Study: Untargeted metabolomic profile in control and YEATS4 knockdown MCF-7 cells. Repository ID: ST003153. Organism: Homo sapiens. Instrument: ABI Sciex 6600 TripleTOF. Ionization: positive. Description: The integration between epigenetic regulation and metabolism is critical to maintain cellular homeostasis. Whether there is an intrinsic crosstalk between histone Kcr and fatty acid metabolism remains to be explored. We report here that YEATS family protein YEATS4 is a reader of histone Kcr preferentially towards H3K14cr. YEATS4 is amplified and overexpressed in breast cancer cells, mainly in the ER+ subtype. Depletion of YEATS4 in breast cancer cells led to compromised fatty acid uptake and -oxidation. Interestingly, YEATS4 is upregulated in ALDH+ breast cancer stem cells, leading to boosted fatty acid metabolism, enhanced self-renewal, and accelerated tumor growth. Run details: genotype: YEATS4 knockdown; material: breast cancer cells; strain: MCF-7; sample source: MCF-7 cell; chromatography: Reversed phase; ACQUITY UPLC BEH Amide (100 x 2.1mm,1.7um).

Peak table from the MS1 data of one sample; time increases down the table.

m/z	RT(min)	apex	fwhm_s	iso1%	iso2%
583.914	5.06	1.7e3	3	-	-
759.686	5.06	1.6e3	4	-	-
902.685	5.06	1.6e3	4	-	-
552.691	5.06	1.6e3	7	-	-
391.965	5.06	1.6e3	4	-	-
180.877	5.07	8.3e3	7	-	-
731.260	5.07	6.2e3	3	-	-
96.930	5.07	5.7e3	10	-	-
512.746	5.07	5.6e3	5	-	-
712.670	5.07	3.0e3	9	49	-
566.730	5.07	2.9e3	7	-	-
910.618	5.07	2.7e3	7	38	82
1066.646	5.07	2.5e3	4	-	-
748.657	5.07	2.3e3	4	-	-
1008.596	5.07	2.2e3	6	46	76
970.642	5.07	2.1e3	7	-	-
650.677	5.07	1.9e3	7	-	-
639.753	5.07	1.9e3	4	-	-
741.694	5.07	1.8e3	4	-	-
316.932	5.07	1.8e3	5	-	-
692.703	5.07	1.8e3	4	-	-
613.704	5.07	1.8e3	7	-	-
750.634	5.07	1.7e3	9	-	-
617.388	5.08	1.6e4	4	32	-
655.343	5.08	1.6e4	4	32	12
674.708	5.08	4.8e3	10	-	-
378.800	5.08	3.9e3	11	-	-
550.699	5.08	2.8e3	9	-	-
278.840	5.08	2.8e3	10	-	-
648.678	5.08	2.4e3	8	-	-
86.911	5.08	2.0e3	8	-	-
615.684	5.08	1.9e3	10	-	-
694.687	5.08	1.7e3	7	-	-
743.673	5.08	1.6e3	7	-	-
580.718	5.08	1.6e3	10	-	-
1012.568	5.08	1.6e3	9	-	-
232.851	5.09	1.6e4	11	-	-
316.798	5.09	1.1e4	10	-	-
276.842	5.09	9.9e3	10	-	-
414.760	5.09	9.8e3	3	-	-
376.803	5.09	9.7e3	11	-	-
370.768	5.09	5.3e3	11	-	-
84.913	5.09	4.8e3	7	-	-
452.717	5.09	4.5e3	10	-	-
350.909	5.09	4.1e3	13	-	-
478.761	5.09	3.4e3	10	-	-
814.611	5.09	3.1e3	3	35	-
432.859	5.09	2.9e3	4	-	-
454.715	5.09	2.6e3	10	-	-
645.687	5.09	1.9e3	4	-	-
596.705	5.09	1.9e3	5	-	-
914.582	5.09	1.8e3	10	-	-
646.684	5.09	1.8e3	5	64	-
222.831	5.09	1.7e3	6	-	-
745.647	5.09	1.6e3	10	-	-
652.648	5.09	1.6e3	9	-	-
317.127	5.09	1.5e3	24	-	-
576.726	5.11	9.6e3	11	14	62
514.722	5.11	7.1e3	11	23	55
676.687	5.11	6.0e3	3	29	63
416.758	5.11	5.1e3	10	-	-
776.649	5.11	3.8e3	3	-	-
714.649	5.11	2.6e3	4	55	-
778.643	5.11	2.5e3	3	-	-
616.679	5.11	2.4e3	10	-	-
298.825	5.11	2.0e3	8	-	-
878.608	5.11	1.8e3	9	-	-
252.928	5.11	1.7e3	17	-	-
595.702	5.11	1.7e3	3	-	-
218.147	5.14	9.7e3	4	14	-
204.131	5.14	7.4e3	16	-	-
192.107	5.14	1.8e3	3	-	-
168.083	5.15	6.8e3	5	-	-
713.267	5.15	5.2e3	4	71	-
798.327	5.15	5.0e3	4	80	-
95.062	5.15	3.0e3	6	-	-
228.107	5.17	3.1e3	3	-	-
779.347	5.17	2.1e3	4	71	-
76.077	5.17	1.7e3	7	-	-
285.130	5.17	1.7e3	3	-	-
188.081	5.18	4.8e3	11	10	-
267.120	5.18	2.3e3	4	-	-
555.096	5.18	2.3e3	3	24	26
554.293	5.18	2.1e3	3	-	-
217.127	5.19	1.2e4	4	-	-
258.118	5.19	3.4e3	3	-	-
248.159	5.19	2.7e3	5	-	-
296.076	5.19	2.7e3	2	-	-
577.686	5.19	2.6e3	3	-	-
166.092	5.19	2.6e3	7	-	-
770.261	5.19	1.8e3	4	42	21
1116.407	5.19	1.7e3	3	42	29
340.236	5.19	1.6e3	8	26	-
531.300	5.22	4.2e3	4	26	-
607.215	5.22	3.0e3	5	27	16
569.256	5.22	2.7e3	4	-	-
144.106	5.23	8.3e3	3	10	-
102.094	5.23	4.9e3	20	-	-
203.146	5.23	4.4e3	5	-	-
841.302	5.23	3.8e3	4	39	20
449.236	5.23	3.1e3	4	20	-
320.177	5.23	1.8e3	4	-	-
182.087	5.24	6.7e3	16	12	-
165.060	5.24	5.3e3	17	-	-
150.063	5.24	4.4e3	15	6	-
288.214	5.24	3.0e3	6	13	-
118.090	5.26	1.5e4	17	-	-
133.036	5.26	3.0e3	13	-	-
140.006	5.27	4.2e3	21	-	-
207.104	5.27	3.1e3	4	-	-
208.177	5.27	1.9e3	22	25	-
152.075	5.28	3.1e3	16	11	-
684.754	5.28	1.6e3	3	-	-
455.219	5.30	2.2e3	3	-	-
84.083	5.30	1.8e3	6	-	-
577.684	5.30	1.7e3	4	-	-
729.810	5.31	1.2e4	3	59	-
748.787	5.31	1.1e4	4	79	-
148.047	5.31	6.1e3	17	-	-
456.336	5.31	4.0e3	8	25	-
740.800	5.31	2.2e3	3	63	-
130.090	5.31	2.1e3	6	-	-
217.115	5.31	2.1e3	6	-	-
408.217	5.31	2.0e3	3	-	-
710.830	5.31	1.9e3	3	68	-
691.852	5.31	1.9e3	3	88	-
988.514	5.31	1.7e3	3	43	-
98.978	5.32	1.4e4	21	-	-
826.835	5.32	1.0e4	3	78	-
241.163	5.32	8.3e3	23	-	-
136.066	5.32	7.5e3	10	-	-
205.093	5.32	4.4e3	22	-	-
389.218	5.32	3.3e3	4	-	-
71.953	5.32	2.4e3	19	-	-
769.901	5.32	2.2e3	4	74	-
129.069	5.32	2.0e3	3	-	-
110.074	5.32	1.9e3	12	-	-
327.019	5.32	1.9e3	12	-	-
345.029	5.32	1.8e3	10	-	-
244.102	5.32	1.6e3	2	-	-
400.234	5.32	1.6e3	7	25	-
807.858	5.33	1.5e4	4	74	-
741.782	5.33	8.6e3	3	70	-
123.058	5.33	4.9e3	12	-	-
305.136	5.33	4.4e3	16	-	-
250.997	5.33	4.3e3	10	-	-
818.851	5.33	2.5e3	4	83	-
378.147	5.33	2.3e3	5	32	-
295.139	5.33	2.2e3	3	-	-
684.843	5.33	2.0e3	2	49	-
722.801	5.35	1.5e4	3	58	-
606.196	5.35	6.0e3	4	55	-
259.150	5.35	6.0e3	3	-	-
289.060	5.35	6.0e3	10	13	-
936.495	5.35	5.3e3	3	41	18
714.815	5.35	3.6e3	3	60	-
733.792	5.35	3.2e3	4	67	-
799.870	5.35	3.0e3	4	74	-
788.879	5.35	2.2e3	6	80	-
1173.431	5.35	1.6e3	4	50	38
587.217	5.36	1.6e4	3	53	-
1135.476	5.36	9.1e3	3	47	25
245.158	5.36	8.6e3	3	12	-
184.079	5.36	7.9e3	11	7	-
92.019	5.36	6.4e3	3	-	-
149.028	5.36	6.1e3	26	-	-
502.126	5.36	5.6e3	4	24	-
1028.417	5.36	5.1e3	3	46	-
579.229	5.36	4.1e3	3	61	-
438.192	5.36	4.1e3	3	23	-
160.102	5.36	3.0e3	10	-	-
234.142	5.36	3.0e3	3	-	-
161.097	5.36	2.6e3	4	-	-
703.823	5.36	2.5e3	4	68	-
375.113	5.36	2.5e3	5	-	-
369.227	5.36	2.1e3	7	29	-
558.094	5.36	2.0e3	3	-	-
446.153	5.36	1.8e3	5	22	-
225.071	5.36	1.8e3	5	-	-
990.458	5.36	1.7e3	4	60	-
598.710	5.36	1.6e3	3	69	-
68.051	5.38	1.1e4	3	-	-
175.124	5.38	5.9e3	6	-	-
156.081	5.38	5.2e3	5	-	-
1097.516	5.38	4.0e3	4	55	-
481.191	5.38	3.3e3	3	-	-
626.278	5.38	2.7e3	3	36	-
248.133	5.38	2.5e3	3	-	-
213.130	5.38	2.2e3	13	-	-
898.537	5.38	1.9e3	4	48	-
112.026	5.38	1.7e3	3	-	-
568.739	5.38	1.7e3	3	-	-
443.231	5.39	4.7e3	3	21	-
128.005	5.39	4.1e3	3	-	-
227.121	5.39	3.5e3	3	-	-
155.086	5.39	3.0e3	6	-	-
500.291	5.39	2.0e3	4	-	-
217.056	5.41	1.3e4	3	-	-
188.029	5.41	6.1e3	4	-	-
464.279	5.41	4.0e3	4	-	-
169.034	5.41	2.3e3	4	-	-
239.040	5.41	1.7e3	4	-	-
102.935	5.42	2.0e3	24	-	-
143.122	5.42	1.9e3	3	-	-
285.139	5.43	1.4e4	4	-	-
301.112	5.43	1.3e4	4	-	-
694.337	5.43	9.8e3	3	26	-
115.053	5.43	6.1e3	5	-	-
215.147	5.43	4.9e3	21	-	-
207.996	5.43	3.9e3	3	-	-
339.070	5.43	3.9e3	3	-	-
547.286	5.43	3.7e3	4	-	-
809.440	5.43	2.4e3	3	-	-
87.058	5.43	2.3e3	4	-	-
88.089	5.43	2.2e3	3	-	-
525.306	5.44	1.4e4	3	-	-
432.187	5.44	1.3e4	3	-	-
825.414	5.44	1.0e4	3	36	-
563.260	5.44	1.0e4	3	-	-
212.041	5.44	5.7e3	4	-	-
330.152	5.44	4.7e3	4	-	-
416.213	5.44	4.5e3	4	-	-
295.115	5.44	4.2e3	3	-	-
178.092	5.44	3.4e3	5	23	-
230.054	5.44	3.1e3	3	-	-
374.068	5.44	1.8e3	3	-	-
285.024	5.45	1.1e4	3	-	-
269.050	5.45	4.2e3	4	-	-
678.361	5.45	3.0e3	3	-	-
131.682	5.46	9.9e3	4	-	-
152.027	5.46	5.6e3	4	-	-
158.122	5.47	5.8e3	4	-	-
720.363	5.47	5.3e3	3	-	-
323.095	5.47	4.9e3	4	-	-
160.102	5.47	2.9e3	3	-	-
189.130	5.48	1.3e4	3	-	-
176.047	5.48	1.1e4	3	-	-
175.124	5.48	5.9e3	3	-	-
116.074	5.48	4.4e3	3	-	-
70.067	5.48	4.3e3	3	-	-
345.263	5.48	3.5e3	2	-	-
274.101	5.48	2.7e3	3	-	-
335.108	5.49	1.6e4	3	-	-
84.047	5.49	9.9e3	2	-	-
180.009	5.49	7.9e3	3	-	-
230.195	5.49	3.8e3	3	-	-
122.074	5.49	2.2e3	3	-	-
291.988	5.50	1.6e4	2	-	-
373.994	5.51	1.2e4	3	-	-
223.996	5.51	1.1e4	3	-	-
469.095	5.51	1.1e4	3	-	-
274.921	5.51	9.3e3	3	-	-
456.001	5.51	8.1e3	3	-	-
463.048	5.51	5.3e3	4	-	-
657.075	5.51	5.2e3	6	-	-
361.993	5.51	5.2e3	3	-	-
262.990	5.51	4.9e3	7	-	-
321.998	5.53	1.5e4	5	-	-
256.024	5.53	1.3e4	5	-	-
325.147	5.53	5.6e3	3	-	-
216.029	5.53	4.7e3	7	-	-
564.932	5.53	4.7e3	8	-	-
356.928	5.53	4.6e3	4	-	-
620.016	5.53	4.3e3	3	-	-
627.060	5.53	3.7e3	8	-	-
514.046	5.53	3.4e3	4	-	-
705.983	5.53	3.3e3	8	-	-
486.011	5.54	1.1e4	7	-	-
404.006	5.54	1.1e4	8	-	-
430.121	5.54	8.2e3	4	-	-
380.042	5.54	5.8e3	5	-	-
427.004	5.54	2.3e3	3	-	-
125.024	5.56	1.5e4	5	-	-
656.074	5.56	1.5e4	5	-	-
266.107	5.56	1.4e4	5	-	-
738.082	5.56	1.2e4	6	-	-
902.096	5.56	7.6e3	5	-	-
604.458	5.56	7.1e3	7	52	-
594.508	5.56	6.4e3	5	-	-
739.450	5.56	5.9e3	6	-	-
452.103	5.56	4.5e3	3	-	-
565.486	5.56	4.4e3	4	-	-
647.490	5.56	4.1e3	5	-	-
524.483	5.56	4.0e3	4	64	-
469.466	5.56	3.9e3	6	-	-
348.115	5.56	3.7e3	3	-	-
618.473	5.56	3.4e3	3	-	-
512.129	5.56	3.2e3	3	-	-
659.473	5.56	3.2e3	5	-	-
741.482	5.56	3.1e3	5	-	-
577.467	5.56	2.7e3	5	-	-
874.937	5.56	2.6e3	7	-	-
660.992	5.57	1.6e4	6	-	-
626.063	5.57	1.4e4	6	-	-
820.956	5.57	1.4e4	6	23	-
391.009	5.57	1.4e4	7	-	-
708.069	5.57	1.2e4	5	33	-
656.942	5.57	1.2e4	6	-	-
809.476	5.57	9.7e3	6	-	-
527.507	5.57	9.0e3	5	35	-
790.077	5.57	8.5e3	5	40	-
820.090	5.57	8.3e3	6	-	-
872.083	5.57	7.0e3	5	43	-
563.454	5.57	6.1e3	7	-	-
780.452	5.57	5.8e3	6	-	-
862.461	5.57	5.7e3	5	70	-
984.102	5.57	4.9e3	5	-	-
676.516	5.57	4.7e3	4	-	-
606.492	5.57	4.4e3	5	-	-
1036.098	5.57	4.3e3	4	-	-
688.498	5.57	4.2e3	5	64	-
758.521	5.57	4.0e3	4	-	-
729.501	5.57	3.9e3	4	-	-
770.505	5.57	3.8e3	4	68	-
811.509	5.57	3.7e3	3	-	-
1066.110	5.57	3.6e3	4	-	-
664.533	5.57	3.5e3	3	-	-
481.448	5.57	3.5e3	6	-	-
782.484	5.57	3.3e3	4	-	-
700.478	5.57	3.2e3	5	-	-
896.042	5.58	1.6e4	4	33	-
621.498	5.58	1.6e4	5	-	-
1171.084	5.58	1.5e4	4	36	-
996.952	5.58	1.5e4	6	33	-
855.037	5.58	1.4e4	3	61	-
961.006	5.58	1.4e4	4	77	-
1002.013	5.58	1.4e4	4	-	-
674.484	5.58	1.4e4	6	-	-
1078.961	5.58	1.4e4	6	28	-
703.505	5.58	1.4e4	4	-	-
785.511	5.58	1.4e4	4	-	-
732.527	5.58	1.3e4	4	57	-
633.479	5.58	1.3e4	6	48	-
990.032	5.58	1.3e4	4	65	-
1160.967	5.58	1.3e4	5	31	-
797.495	5.58	1.3e4	5	-	-
756.491	5.58	1.2e4	5	49	-
838.499	5.58	1.2e4	5	-	-
978.050	5.58	1.2e4	4	36	-
1084.019	5.58	1.2e4	4	32	-
1043.012	5.58	1.1e4	4	78	-
867.519	5.58	1.1e4	4	-	-
902.963	5.58	1.1e4	5	29	-
1013.992	5.58	1.1e4	4	66	-
879.501	5.58	1.0e4	4	54	-
920.506	5.58	1.0e4	4	-	-
937.044	5.58	1.0e4	3	68	-
814.534	5.58	9.9e3	4	79	-
984.971	5.58	9.7e3	4	63	-
949.525	5.58	9.4e3	4	-	-
850.478	5.58	9.1e3	5	-	-
1166.023	5.58	8.5e3	3	71	-
1072.040	5.58	8.3e3	4	81	-
1178.006	5.58	8.2e3	3	-	-
1107.981	5.58	8.1e3	4	67	-
932.486	5.58	8.1e3	4	60	-
1002.512	5.58	8.0e3	4	-	-
896.543	5.58	7.9e3	4	67	-
768.471	5.58	7.9e3	5	50	-
727.467	5.58	7.8e3	6	-	-
1125.020	5.58	7.7e3	3	73	-
802.051	5.58	7.3e3	3	87	-
1148.985	5.58	6.7e3	4	-	-
1084.520	5.58	6.6e3	3	-	-
1019.048	5.58	6.5e3	3	89	-
1060.057	5.58	6.5e3	4	51	-
597.533	5.58	6.5e3	5	-	-
978.547	5.58	6.3e3	4	68	-
1055.497	5.58	6.1e3	4	184	-
720.048	5.58	6.1e3	3	82	-
1031.533	5.58	6.0e3	4	-	-
761.549	5.58	5.9e3	4	-	-
638.538	5.58	5.5e3	4	49	-
843.554	5.58	5.4e3	3	-	-
582.527	5.58	5.4e3	4	66	-
903.467	5.58	5.2e3	5	61	-
954.092	5.58	5.1e3	4	-	-
1026.473	5.58	5.1e3	5	64	-
1137.507	5.58	5.0e3	3	153	-
925.560	5.58	5.0e3	3	-	-
635.510	5.58	4.9e3	5	-	-
907.012	5.58	4.7e3	5	-	-
1113.544	5.58	4.6e3	3	194	-
1190.486	5.58	4.5e3	4	-	-
1149.488	5.58	4.5e3	4	-	-
717.521	5.58	4.4e3	4	55	-
679.543	5.58	4.4e3	4	-	-
1154.544	5.58	4.2e3	3	-	-
966.567	5.58	4.2e3	3	-	-
301.153	5.58	3.6e3	15	-	-
623.530	5.58	3.4e3	4	-	-
509.011	5.58	3.2e3	7	-	-
852.512	5.58	3.2e3	3	-	-
823.484	5.58	2.8e3	4	-	-
541.523	5.58	2.8e3	3	-	-
512.500	5.58	2.6e3	4	-	-
905.496	5.58	2.6e3	3	-	-
468.965	5.59	1.6e4	5	-	-
473.015	5.59	1.5e4	7	-	-
951.010	5.59	1.4e4	6	33	-
